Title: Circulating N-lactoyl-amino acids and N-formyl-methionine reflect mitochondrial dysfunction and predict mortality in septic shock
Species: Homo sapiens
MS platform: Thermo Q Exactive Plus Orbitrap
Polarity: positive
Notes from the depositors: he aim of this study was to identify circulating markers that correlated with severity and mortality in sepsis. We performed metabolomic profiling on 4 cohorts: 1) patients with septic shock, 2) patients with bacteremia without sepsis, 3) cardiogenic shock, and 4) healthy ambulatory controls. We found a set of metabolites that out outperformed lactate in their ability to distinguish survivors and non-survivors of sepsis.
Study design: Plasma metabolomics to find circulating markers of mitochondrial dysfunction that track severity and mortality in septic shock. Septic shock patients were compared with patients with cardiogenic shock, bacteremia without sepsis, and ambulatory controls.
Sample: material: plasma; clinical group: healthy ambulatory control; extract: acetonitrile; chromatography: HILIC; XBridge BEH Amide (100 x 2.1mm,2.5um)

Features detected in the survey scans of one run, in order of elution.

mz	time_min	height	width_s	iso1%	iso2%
566.974	5.90	4.4e5	5	-	-
101.071	5.90	3.8e5	8	-	-
400.989	5.90	3.8e5	5	-	-
593.973	5.90	3.5e5	5	-	-
652.517	5.90	3.1e5	5	-	-
186.977	5.90	2.8e5	31	-	-
251.137	5.90	1.7e5	6	-	-
499.990	5.92	7.2e5	6	-	-
734.019	5.92	6.4e5	5	-	-
253.015	5.92	5.5e5	5	-	-
757.980	5.92	5.0e5	3	-	-
523.951	5.92	3.2e5	7	-	-
446.050	5.94	6.3e5	6	-	-
110.071	5.94	5.5e5	10	-	-
528.053	5.94	5.4e5	10	-	-
610.056	5.94	5.1e5	6	-	-
304.026	5.94	3.9e5	7	-	-
268.935	5.94	2.0e5	10	-	-
692.059	5.94	1.9e5	7	-	-
481.036	5.96	9.9e5	7	-	-
478.026	5.96	8.5e5	6	-	-
104.956	5.96	7.9e5	17	-	-
560.029	5.96	7.2e5	6	-	-
253.999	5.96	6.4e5	11	-	-
268.849	5.96	5.5e5	23	-	-
186.909	5.96	4.3e5	29	-	-
727.044	5.96	3.4e5	5	-	-
642.032	5.96	3.3e5	5	-	-
501.988	5.96	2.4e5	6	-	-
590.500	5.96	2.3e5	6	-	-
128.904	5.96	2.2e5	28	-	-
106.050	5.98	1.0e6	7	-	-
128.958	5.98	9.2e5	17	-	-
396.023	5.98	8.8e5	6	-	-
340.991	5.98	7.5e5	7	-	-
257.009	5.98	7.4e5	7	-	-
563.039	5.98	7.2e5	7	-	-
337.981	5.98	6.4e5	7	-	-
422.994	5.98	6.2e5	6	-	-
583.991	5.98	3.6e5	5	-	-
175.006	5.98	3.2e5	8	-	-
587.000	5.98	3.0e5	5	-	-
106.972	5.98	2.7e5	36	-	-
669.003	5.98	2.3e5	5	-	-
587.040	6.00	4.2e5	6	-	-
104.408	6.00	3.1e5	20	-	-
199.007	6.00	3.0e5	7	-	-
255.986	6.00	2.7e5	31	-	-
826.981	6.00	2.3e5	7	-	-
255.978	6.00	1.7e5	10	-	-
190.003	6.00	1.4e5	10	-	-
128.949	6.02	8.9e5	13	-	-
296.066	6.02	5.6e5	5	-	-
423.034	6.02	5.6e5	7	-	-
104.981	6.02	5.3e5	21	-	-
505.037	6.02	4.4e5	8	-	-
444.098	6.02	3.1e5	5	-	-
281.010	6.02	3.1e5	7	-	-
364.992	6.02	2.7e5	7	-	-
212.972	6.02	2.7e5	34	-	-
105.007	6.04	4.7e5	21	-	-
698.417	6.04	3.8e5	18	-	-
271.419	6.04	3.6e5	24	-	-
266.608	6.04	3.5e5	25	-	-
332.106	6.04	3.4e5	5	-	-
105.581	6.04	3.1e5	26	-	-
414.109	6.04	2.8e5	5	-	-
185.609	6.04	2.3e5	25	-	-
967.886	6.04	2.1e5	8	-	-
186.960	6.04	1.7e5	6	-	-
365.031	6.06	7.5e5	5	-	-
105.008	6.06	3.1e5	20	-	-
481.916	6.06	2.7e5	10	-	-
779.918	6.08	1.0e6	15	-	-
128.950	6.08	8.9e5	14	-	-
268.966	6.08	3.1e5	5	-	-
187.012	6.08	2.8e5	34	-	-
616.414	6.08	2.6e5	7	-	-
178.009	6.08	2.5e5	11	-	-
459.948	6.08	2.2e5	15	-	-
803.879	6.08	2.0e5	6	-	-
436.963	6.08	1.7e5	16	-	-
296.009	6.09	8.9e5	5	-	-
105.005	6.09	5.3e5	13	-	-
545.890	6.09	5.1e5	10	-	-
522.430	6.09	4.0e5	15	-	-
482.907	6.09	3.4e5	16	-	-
296.918	6.09	3.2e5	10	-	-
378.921	6.09	3.1e5	16	-	-
128.970	6.09	2.0e5	13	-	-
272.957	6.09	1.9e5	8	-	-
138.013	6.09	1.4e5	8	-	-
182.115	6.11	1.0e6	6	-	-
697.915	6.11	9.5e5	16	-	-
159.076	6.11	9.3e5	5	-	-
750.897	6.11	9.0e5	17	17	-
274.911	6.11	8.4e5	9	-	-
630.082	6.11	6.8e5	6	-	-
147.022	6.11	6.3e5	30	-	-
548.079	6.11	5.9e5	5	-	-
466.076	6.11	5.7e5	6	-	-
791.899	6.11	5.5e5	13	-	-
542.927	6.11	5.0e5	11	-	-
873.902	6.11	4.8e5	15	-	-
469.448	6.11	3.9e5	32	-	-
140.068	6.11	3.8e5	28	-	-
627.892	6.11	3.7e5	16	-	-
648.891	6.11	3.3e5	8	-	-
885.881	6.11	2.9e5	14	-	-
844.882	6.11	2.9e5	18	-	-
712.084	6.11	2.4e5	5	-	-
169.980	6.11	2.1e5	32	-	-
428.126	6.11	1.8e5	9	-	-
738.917	6.13	1.0e6	18	-	-
668.894	6.13	1.0e6	16	-	-
820.920	6.13	9.6e5	17	-	-
656.914	6.13	7.8e5	18	-	-
615.913	6.13	7.7e5	17	-	-
574.910	6.13	7.6e5	17	-	-
727.437	6.13	5.9e5	15	121	-
646.912	6.13	5.5e5	24	-	-
809.441	6.13	5.5e5	11	-	-
563.431	6.13	4.8e5	13	-	-
187.081	6.13	4.4e5	9	-	-
709.896	6.13	4.2e5	11	-	-
684.926	6.13	4.1e5	17	-	-
955.904	6.13	3.9e5	16	-	-
292.946	6.13	3.8e5	6	-	-
266.612	6.13	3.2e5	18	-	-
278.944	6.13	3.2e5	21	-	-
721.876	6.13	3.0e5	8	-	-
481.429	6.13	2.8e5	17	-	-
996.907	6.13	2.7e5	14	-	-
870.938	6.13	2.5e5	10	-	-
833.400	6.13	2.4e5	14	111	-
832.900	6.15	1.0e6	16	26	-
87.977	6.15	9.4e5	36	-	-
268.971	6.15	5.9e5	9	-	-
662.976	6.15	5.9e5	11	-	-
269.146	6.15	5.8e5	10	-	-
251.983	6.15	5.5e5	17	-	-
943.924	6.15	5.5e5	17	60	-
272.007	6.15	5.0e5	16	-	-
961.467	6.15	4.8e5	9	-	-
761.518	6.15	4.3e5	8	-	-
604.433	6.15	4.3e5	13	-	-
354.009	6.15	3.3e5	31	-	-
706.933	6.15	3.3e5	21	-	-
451.906	6.15	2.8e5	14	-	-
745.624	6.15	2.6e5	33	-	-
592.452	6.17	1.0e6	16	39	-
884.021	6.17	6.0e5	9	-	-
268.947	6.17	6.0e5	7	-	-
251.952	6.17	4.9e5	24	-	-
868.957	6.17	4.8e5	13	-	-
920.464	6.17	4.5e5	11	-	-
444.985	6.17	4.3e5	10	-	-
780.419	6.17	3.9e5	15	-	-
966.024	6.17	3.7e5	8	-	-
564.909	6.17	3.7e5	16	-	-
932.445	6.17	3.6e5	17	-	-
705.957	6.17	3.0e5	13	-	-
457.467	6.17	2.9e5	22	-	-
843.521	6.17	2.5e5	7	-	-
253.974	6.17	2.5e5	6	-	-
102.091	6.17	2.3e5	23	-	-
842.977	6.17	2.2e5	7	-	-
199.991	6.17	2.1e5	17	-	-
93.667	6.17	2.1e5	9	-	-
252.953	6.17	2.1e5	13	-	-
128.937	6.17	2.0e5	13	-	-
766.929	6.17	1.9e5	9	-	-
879.464	6.19	6.7e5	9	-	-
104.957	6.19	5.8e5	7	-	-
186.912	6.19	3.0e5	7	-	-
937.625	6.19	2.3e5	7	-	-
534.411	6.19	2.2e5	9	-	-
660.964	6.21	1.0e6	18	-	-
908.484	6.21	7.1e5	8	-	-
850.442	6.21	5.7e5	15	-	-
990.484	6.21	3.2e5	6	-	-
824.970	6.21	2.3e5	25	-	-
228.022	6.23	1.0e6	13	-	-
638.012	6.23	1.0e6	9	52	-
960.964	6.23	9.9e5	9	25	-
773.499	6.23	9.6e5	8	-	-
75.444	6.23	9.1e5	9	-	-
931.943	6.23	8.9e5	13	-	-
861.922	6.23	8.8e5	16	-	-
826.481	6.23	8.8e5	8	-	-
896.002	6.23	8.2e5	8	-	-
486.489	6.23	7.1e5	8	32	-
814.500	6.23	6.9e5	7	-	-
742.968	6.23	6.8e5	16	-	-
645.435	6.23	6.8e5	17	103	-
500.992	6.23	6.6e5	11	-	-
838.462	6.23	6.6e5	13	-	-
78.107	6.23	6.4e5	9	-	-
937.003	6.23	6.3e5	9	59	-
902.922	6.23	6.1e5	21	-	-
720.517	6.23	5.5e5	9	-	-
84.556	6.23	5.1e5	7	-	-
949.485	6.23	5.0e5	11	145	-
855.502	6.23	4.8e5	7	-	-
271.423	6.23	3.6e5	7	-	-
128.961	6.23	2.9e5	23	-	-
978.507	6.23	2.4e5	6	-	-
554.943	6.23	2.2e5	9	-	-
71.658	6.23	2.2e5	15	-	-
606.956	6.23	2.1e5	11	-	-
108.249	6.23	2.1e5	31	-	-
73.551	6.23	2.1e5	7	-	-
449.982	6.23	1.7e5	8	-	-
80.769	6.23	1.7e5	9	-	-
122.010	6.23	1.2e5	6	-	-
867.483	6.25	9.9e5	6	142	-
633.454	6.25	9.3e5	10	-	-
510.449	6.25	8.7e5	17	-	-
786.954	6.25	8.0e5	28	34	-
797.460	6.25	7.8e5	10	-	-
802.519	6.25	5.7e5	8	-	-
810.916	6.25	5.7e5	16	-	-
105.000	6.25	5.4e5	13	-	-
439.925	6.25	5.1e5	9	-	-
891.444	6.25	5.0e5	11	87	-
434.984	6.25	4.1e5	14	-	-
896.502	6.25	4.0e5	8	-	-
87.218	6.25	4.0e5	9	-	-
884.522	6.25	3.9e5	8	-	-
555.000	6.25	3.3e5	26	-	-
694.987	6.25	3.1e5	7	-	-
105.582	6.25	2.8e5	14	-	-
87.749	6.25	2.8e5	33	-	-
664.997	6.25	2.6e5	9	-	-
415.959	6.25	2.6e5	17	-	-
188.397	6.25	2.3e5	21	-	-
391.997	6.25	2.2e5	18	-	-
123.003	6.25	1.7e5	17	-	-
128.959	6.27	9.4e5	9	-	-
586.891	6.27	8.9e5	18	-	-
438.916	6.27	8.8e5	18	-	-
533.909	6.27	8.5e5	17	-	-
520.920	6.27	8.1e5	18	-	-
104.999	6.27	7.8e5	20	-	-
914.903	6.27	7.4e5	17	-	-
602.923	6.27	7.2e5	18	-	-
728.915	6.27	6.3e5	21	-	-
294.938	6.27	5.2e5	26	-	-
624.930	6.27	5.1e5	21	-	-
821.421	6.27	4.1e5	18	-	-
308.991	6.27	2.9e5	20	-	-
788.935	6.27	2.8e5	15	-	-
128.905	6.27	2.3e5	13	-	-
422.884	6.29	8.4e5	7	-	-
318.900	6.29	7.8e5	7	-	-
356.913	6.29	7.7e5	6	-	-
504.888	6.29	6.8e5	17	-	-
296.918	6.29	5.2e5	3	-	-
400.903	6.29	4.9e5	8	-	-
380.900	6.29	2.0e5	3	-	-
486.977	6.31	8.6e5	7	-	-
503.009	6.31	4.2e5	6	-	-
548.978	6.31	3.0e5	7	-	-
568.980	6.31	2.9e5	7	-	-
146.118	6.31	2.7e5	12	-	-
592.941	6.31	2.0e5	7	-	-
585.012	6.31	1.8e5	5	-	-
546.998	6.31	1.5e5	6	-	-
155.043	6.32	9.5e5	5	-	-
695.073	6.32	8.9e5	5	59	45
717.055	6.32	6.5e5	5	50	37
441.034	6.32	6.2e5	6	-	-
151.048	6.32	5.1e5	5	-	-
739.037	6.32	4.1e5	5	58	-
239.064	6.32	4.0e5	5	-	-
244.079	6.32	3.9e5	5	-	-
779.029	6.32	1.6e5	6	-	-
199.069	6.32	1.3e5	6	-	-
823.020	6.32	1.2e5	5	-	-
289.071	6.32	1.1e5	6	-	-
271.090	6.32	9.9e4	6	-	-
214.090	6.32	4.8e4	21	-	-
156.088	6.32	4.4e4	19	-	-
159.076	6.34	8.3e5	5	-	-
152.032	6.34	3.1e5	5	-	-
148.060	6.34	3.0e5	6	-	-
185.032	6.34	2.7e5	5	-	-
353.023	6.34	2.6e5	5	-	-
165.051	6.34	2.4e5	13	-	-
375.005	6.34	2.2e5	5	-	-
187.071	6.34	1.7e5	4	-	-
371.000	6.34	1.6e5	7	-	-
209.073	6.34	1.5e5	5	-	-
162.076	6.34	1.3e5	24	-	-
263.056	6.34	1.2e5	5	-	-
396.987	6.34	1.1e5	5	-	-
78.765	6.34	1.1e5	5	-	-
93.045	6.34	1.1e5	14	-	-
367.991	6.34	1.1e5	7	-	-
217.155	6.34	1.0e5	6	-	-
81.045	6.34	1.0e5	21	-	-
261.077	6.34	9.5e4	5	-	-
285.069	6.34	9.4e4	7	-	-
229.050	6.34	9.1e4	7	-	-
259.061	6.34	7.9e4	7	-	-
231.066	6.34	7.8e4	6	-	-
247.004	6.34	6.0e4	6	-	-
87.055	6.34	5.9e4	21	-	-
350.021	6.34	5.9e4	6	-	-
330.098	6.34	5.9e4	6	-	-
265.116	6.34	5.7e4	12	-	-
87.046	6.34	5.3e4	18	-	-
367.121	6.34	5.1e4	6	-	-
139.048	6.34	4.0e4	12	-	-
115.087	6.34	3.4e4	18	-	-
392.116	6.36	2.5e5	17	-	-
159.113	6.36	2.2e5	8	-	-
570.960	6.36	2.1e5	7	-	-
430.162	6.36	1.4e5	18	-	-
324.150	6.36	1.3e5	7	-	-
318.130	6.36	1.3e5	6	-	-
82.052	6.36	9.0e4	19	-	-
288.087	6.36	9.0e4	19	-	-
288.119	6.36	8.6e4	7	-	-
375.139	6.36	8.6e4	4	-	-
263.087	6.36	8.5e4	6	-	-
161.137	6.36	8.4e4	8	-	-
501.199	6.36	7.6e4	15	-	-
738.982	6.36	7.5e4	5	-	-
194.079	6.36	5.0e4	8	-	-
118.069	6.38	4.9e4	18	-	-
488.705	6.38	4.3e4	7	-	-
171.169	6.40	8.3e5	23	7	-
162.113	6.40	5.6e5	23	8	-
263.124	6.40	4.6e5	7	12	-
340.882	6.40	3.7e5	10	-	-
380.875	6.40	1.8e5	10	-	-
446.846	6.40	1.6e5	8	-	-
486.865	6.40	1.3e5	12	-	-
250.892	6.40	1.1e5	12	-	-
464.883	6.40	1.1e5	7	-	-
526.883	6.40	8.2e4	7	-	-
184.920	6.40	8.2e4	13	-	-
570.847	6.40	8.0e4	13	-	-
462.878	6.40	7.9e4	6	-	-
153.159	6.40	7.7e4	19	-	-
339.038	6.40	7.4e4	17	-	-
112.087	6.40	6.7e4	14	-	-
592.829	6.40	6.6e4	6	-	-
90.091	6.40	6.5e4	21	-	-
99.067	6.40	6.4e4	15	-	-
486.839	6.40	6.2e4	7	-	-
632.847	6.40	6.0e4	7	-	-
504.888	6.40	5.4e4	6	-	-
654.830	6.40	5.2e4	7	-	-
548.865	6.40	5.2e4	8	-	-
123.055	6.40	5.1e4	17	-	-
111.092	6.40	5.1e4	19	-	-
528.849	6.40	4.6e4	6	-	-
716.829	6.40	4.3e4	6	-	-
279.056	6.42	3.4e5	7	-	-
301.038	6.42	1.7e5	7	-	-
323.020	6.42	1.0e5	7	-	-
76.076	6.42	5.4e4	21	-	-
257.074	6.44	7.3e5	7	10	-
257.062	6.44	2.0e5	7	-	-
279.044	6.44	8.2e4	6	-	-
363.013	6.44	5.2e4	6	-	-
301.026	6.44	4.0e4	5	-	-
147.113	6.46	5.3e5	23	-	-
359.124	6.46	2.5e5	21	-	-
371.187	6.46	2.3e5	10	-	-
111.055	6.46	2.2e5	21	-	-
337.153	6.46	1.8e5	9	-	-
102.055	6.46	1.7e5	16	-	-
399.128	6.46	1.5e5	10	-	-
108.056	6.46	1.5e5	18	-	-
349.111	6.46	1.1e5	5	-	-
135.096	6.46	1.0e5	18	-	-
288.004	6.46	9.0e4	9	-	-
191.066	6.46	8.5e4	6	-	-
89.042	6.46	6.4e4	9	-	-
329.031	6.46	6.1e4	7	-	-
130.159	6.46	4.9e4	17	-	-
117.066	6.46	4.6e4	17	-	-
290.884	6.46	4.4e4	7	-	-
151.070	6.46	4.3e4	9	-	-
291.012	6.46	4.3e4	7	-	-
309.986	6.46	4.0e4	7	-	-
275.072	6.46	3.9e4	6	-	-
93.022	6.46	3.6e4	16	-	-
290.269	6.46	3.5e4	15	-	-
124.039	6.46	3.3e4	12	-	-
169.080	6.46	3.2e4	6	-	-
374.195	6.48	4.8e4	6	-	-
346.020	6.50	5.0e5	6	10	-
145.097	6.50	3.3e5	6	-	-
194.033	6.50	3.0e5	19	-	-
368.002	6.50	1.4e5	6	-	-
371.223	6.50	1.1e5	5	-	-
